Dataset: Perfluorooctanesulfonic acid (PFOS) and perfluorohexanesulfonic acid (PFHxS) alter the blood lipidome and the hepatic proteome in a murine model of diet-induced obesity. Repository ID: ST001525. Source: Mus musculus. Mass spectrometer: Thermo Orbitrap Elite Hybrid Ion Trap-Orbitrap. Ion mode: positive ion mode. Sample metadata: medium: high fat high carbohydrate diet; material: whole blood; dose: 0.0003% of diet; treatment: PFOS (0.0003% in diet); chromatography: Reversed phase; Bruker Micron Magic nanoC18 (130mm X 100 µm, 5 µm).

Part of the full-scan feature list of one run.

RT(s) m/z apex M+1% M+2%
2966 617.118 5.0e5 46 27
2966 612.166 1.8e5 49 30
2970 728.142 2.2e4 - -
2975 580.106 3.8e4 - -
2975 373.104 3.3e4 - -
2975 669.154 1.5e4 - -
2979 478.190 6.6e4 26 -
2983 433.082 1.9e5 14 4
2983 475.003 1.7e5 34 -
2983 1263.321 5.8e4 62 -
2983 565.071 5.8e4 - -
2983 362.024 3.8e4 - -
2983 433.089 3.7e4 - -
2983 550.022 2.9e4 - -
2983 1334.343 2.1e4 - -
2983 712.110 2.0e4 - -
2983 534.970 1.8e4 - -
2983 449.096 1.7e4 - -
2983 729.140 1.7e4 45 -
2987 413.058 3.0e4 21 -
2987 460.952 2.6e4 41 31
2987 374.080 2.2e4 - -
2987 358.048 1.9e4 - -
2987 448.099 1.8e4 - -
2987 363.022 1.7e4 - -
2991 367.992 2.0e5 18 13
2991 449.114 1.2e5 20 -
2991 357.050 7.1e4 - -
2991 374.097 3.7e4 - -
2991 785.129 1.6e4 55 42
2991 369.086 1.5e4 - -
2994 429.089 1.4e7 43 29
2994 445.120 9.5e6 44 27
2994 467.102 4.1e6 41 21
2994 359.028 1.8e6 22 15
2994 400.985 6.1e5 20 15
2994 373.098 3.6e5 3 5
2994 1111.286 2.8e5 105 95
2994 1037.268 2.4e5 96 84
2994 462.147 1.9e5 27 18
2994 1260.325 1.3e5 97 77
2994 557.151 1.0e5 37 29
2994 1259.324 9.9e4 - -
2994 402.964 7.2e4 28 19
2994 549.022 6.3e4 - -
2994 382.044 5.7e4 18 19
2994 471.095 4.2e4 20 -
2994 566.071 2.2e4 40 -
2994 569.385 2.1e4 - -
2994 1336.342 2.0e4 68 -
2994 443.105 1.6e4 - -
2998 355.070 1.2e7 35 20
2998 577.126 4.5e6 56 36
2998 593.158 3.3e6 56 35
2998 415.037 2.6e6 31 18
2998 489.056 1.3e6 31 18
2998 963.249 5.0e5 94 80
2998 418.996 3.0e5 23 17
2998 563.074 2.4e5 42 -
2998 1185.305 2.2e5 116 107
2998 531.407 1.9e5 31 5
2998 505.089 1.7e5 26 23
2998 815.212 1.3e5 79 49
2998 565.566 1.3e5 41 -
2998 373.081 1.1e5 - -
2998 637.092 1.0e5 50 31
2998 521.118 9.3e4 38 25
2998 359.063 8.5e4 12 -
2998 447.100 7.7e4 - -
2998 579.106 7.4e4 - -
2998 536.165 6.7e4 36 -
2998 653.123 6.2e4 60 39
2998 553.389 5.5e4 32 -
2998 947.217 4.6e4 79 63
2998 707.167 4.6e4 73 47
2998 623.040 3.6e4 53 32
2998 639.627 3.5e4 39 -
2998 477.000 3.4e4 30 -
2998 711.110 3.4e4 - -
2998 799.180 3.2e4 67 44
2998 433.047 2.8e4 - -
2998 581.102 2.6e4 36 -
2998 652.193 2.5e4 35 -
2998 493.049 2.3e4 82 -
2998 1021.236 2.0e4 82 62
2998 565.054 1.9e4 42 49
2998 433.065 1.9e4 - -
2998 547.402 1.9e4 - -
2998 551.019 1.7e4 56 -
2998 639.071 1.7e4 50 37
2998 697.058 1.7e4 62 -
2998 442.012 1.7e4 - -
2998 1265.320 1.6e4 53 -
2998 713.108 1.5e4 56 -
2998 593.597 1.5e4 56 -
2998 633.149 1.5e4 46 -
2998 475.039 1.4e4 - -
3003 541.120 4.6e4 45 31
3003 727.142 3.2e4 - -
3003 401.341 2.6e4 28 -
3003 768.135 1.9e4 - -
3003 751.194 1.5e4 - -
3003 375.077 1.5e4 - -
3003 452.076 1.4e4 - -
3007 769.133 1.6e4 - -
3015 419.031 3.0e4 26 -
3019 523.133 1.9e4 - -
3019 538.162 1.8e4 - -
3023 610.184 1.1e7 60 44
3023 503.108 9.5e6 50 35
3023 741.195 3.9e6 73 59
3023 615.139 2.8e6 54 34
3023 519.139 1.1e6 33 18
3023 725.164 8.5e5 54 40
3023 1003.241 2.4e5 87 77
3023 507.100 1.6e5 23 6
3023 855.204 1.2e5 73 54
3023 1077.260 8.6e4 96 81
3023 631.112 7.4e4 42 38
3023 1225.298 7.0e4 117 -
3023 1151.278 5.4e4 110 100
3023 931.201 3.6e4 93 82
3023 911.212 3.5e4 82 71
3023 389.112 3.4e4 18 -
3023 399.005 3.4e4 - -
3023 841.152 3.0e4 74 62
3023 767.135 3.0e4 - -
3023 1299.316 3.0e4 123 -
3023 801.159 2.8e4 61 -
3023 766.159 2.8e4 34 28
3023 1133.268 2.5e4 95 79
3023 691.136 2.3e4 59 40
3023 767.173 2.3e4 67 46
3023 987.210 1.8e4 88 -
3023 817.255 1.6e4 65 50
3023 638.214 1.5e4 - -
3023 656.120 1.5e4 - -
3023 1296.361 1.5e4 85 -
3023 795.219 1.4e4 - -
3023 765.212 1.4e4 64 -
3026 781.187 1.0e7 73 60
3026 624.199 7.0e4 52 29
3026 1072.305 3.2e4 95 79
3026 645.203 2.7e4 - -
3026 765.154 2.7e4 - -
3030 797.159 9.5e4 64 50
3030 601.178 8.0e4 40 27
3030 790.245 2.6e4 63 41
3030 1146.323 1.8e4 114 101
3035 776.233 3.2e6 73 59
3035 803.168 8.0e4 65 45
3035 999.287 7.8e4 91 48
3035 998.286 7.5e4 - -
3035 850.249 4.0e4 78 54
3035 1221.343 3.2e4 94 74
3035 1220.343 2.5e4 - -
3035 1230.296 1.9e4 - -
3035 1128.313 1.8e4 108 109
3035 1295.362 1.6e4 - -
3035 982.254 1.4e4 87 78
3063 617.154 2.1e4 - -
3084 352.340 4.9e5 18 1
3084 809.585 2.0e4 - -
3105 760.584 4.2e5 40 7
3105 758.569 3.1e5 41 -
3105 782.567 2.5e5 40 19
3105 788.520 1.0e5 46 12
3105 786.598 8.3e4 45 -
3105 810.598 6.9e4 45 -
3105 808.582 3.6e4 - -
3105 780.550 3.1e4 43 -
3105 753.611 3.1e4 39 12
3105 804.549 2.2e4 47 -
3105 814.630 1.8e4 48 15
3105 768.553 1.7e4 51 -
3105 810.502 1.5e4 48 -
3110 734.568 8.9e4 46 10
3110 468.308 2.7e4 24 -
3110 732.552 1.6e4 54 -
3114 614.179 2.5e5 - -
3114 520.339 1.8e5 20 3
3114 788.614 1.4e5 43 12
3114 703.573 6.9e4 39 7
3114 566.321 4.8e4 23 -
3114 597.413 2.9e4 35 -
3114 494.324 2.8e4 23 -
3114 482.324 2.6e4 19 -
3114 806.566 2.5e4 56 -
3114 542.321 2.2e4 25 -
3114 647.502 2.2e4 - -
3114 756.551 1.5e4 49 -
3118 544.339 3.5e5 24 2
3118 524.370 1.5e4 40 -
3122 568.339 7.0e4 28 -
3127 399.080 8.2e4 58 -
3127 478.329 6.0e4 17 -
3127 395.367 2.6e4 30 -
3127 506.360 1.7e4 22 -
3143 370.355 2.3e4 10 -
3143 376.395 1.9e4 25 -
3152 393.086 4.0e4 12 -
3172 451.164 4.3e5 20 2
3172 489.111 3.2e4 15 3
3174 544.339 2.5e5 27 2
3174 473.146 2.0e5 17 2
3174 395.102 1.4e5 10 1
3174 369.351 9.3e4 - -
3174 526.329 4.7e4 23 -
3174 433.153 1.6e4 21 -
3188 502.330 3.6e4 23 -
3191 546.355 2.2e4 28 5
3194 542.321 1.4e4 - -
3216 496.340 3.8e4 23 -
3223 776.233 8.0e5 73 63
3239 924.269 2.6e4 77 61
3239 998.287 1.7e4 94 73
3239 850.250 1.4e4 70 51
